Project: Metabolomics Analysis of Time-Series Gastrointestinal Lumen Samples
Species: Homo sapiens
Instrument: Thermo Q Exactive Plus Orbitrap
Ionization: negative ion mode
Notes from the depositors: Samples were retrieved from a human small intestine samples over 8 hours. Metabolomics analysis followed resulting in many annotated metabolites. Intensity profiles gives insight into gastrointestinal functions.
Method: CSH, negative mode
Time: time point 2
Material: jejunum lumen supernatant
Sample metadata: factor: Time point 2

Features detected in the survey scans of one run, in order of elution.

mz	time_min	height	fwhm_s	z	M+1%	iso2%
213.0221	7.07	1.3e5	4	-	-	-
276.9419	7.07	1.1e5	2	-	-	-
336.9631	7.07	9.2e4	4	-	-	-
212.9265	7.09	3.3e5	5	-	-	-
242.9844	7.09	6.2e4	20	-	-	-
116.9269	7.10	1.3e5	2	-	-	-
143.1062	7.11	3.2e5	53	-	-	-
218.9625	7.11	9.8e4	2	-	-	-
400.8698	7.11	6.1e4	2	-	-	-
148.1116	7.11	1.6e5	6	-	-	-
129.0905	7.12	9.3e4	6	-	-	-
434.3372	7.12	1.1e5	5	-	-	-
619.4599	7.12	9.6e4	13	-	-	-
486.8985	7.12	6.1e4	8	-	-	-
157.0854	7.13	6.5e4	13	-	-	-
141.0517	7.14	1.0e5	3	-	-	-
310.9012	7.15	1.7e5	5	-	-	-
220.0190	7.15	1.3e5	3	-	-	-
358.9450	7.15	1.1e5	4	-	-	-
215.0810	7.15	1.3e5	3	-	-	-
426.9321	7.16	1.5e5	3	-	-	-
114.9347	7.17	6.0e4	5	-	-	-
276.9419	7.17	1.0e5	4	-	-	-
215.0669	7.17	8.3e4	3	-	-	-
188.9703	7.17	6.5e4	10	-	-	-
393.2945	7.18	1.6e5	8	-	-	-
146.9644	7.18	1.0e5	9	-	-	-
418.9115	7.18	1.0e5	9	-	-	-
269.0876	7.18	9.8e4	8	-	-	-
213.0147	7.18	6.5e4	8	-	-	-
172.9526	7.18	6.0e4	3	-	-	-
215.0814	7.19	1.0e5	2	-	-	-
300.9112	7.19	5.8e4	4	-	-	-
159.9775	7.20	6.1e4	3	-	-	-
398.9860	7.20	5.5e4	6	-	-	-
322.8931	7.20	5.4e4	5	-	-	-
135.0342	7.22	2.7e5	9	-	-	-
305.0585	7.22	6.4e4	2	-	-	-
215.0808	7.22	5.6e4	2	-	-	-
412.9166	7.23	9.2e4	38	-	-	-
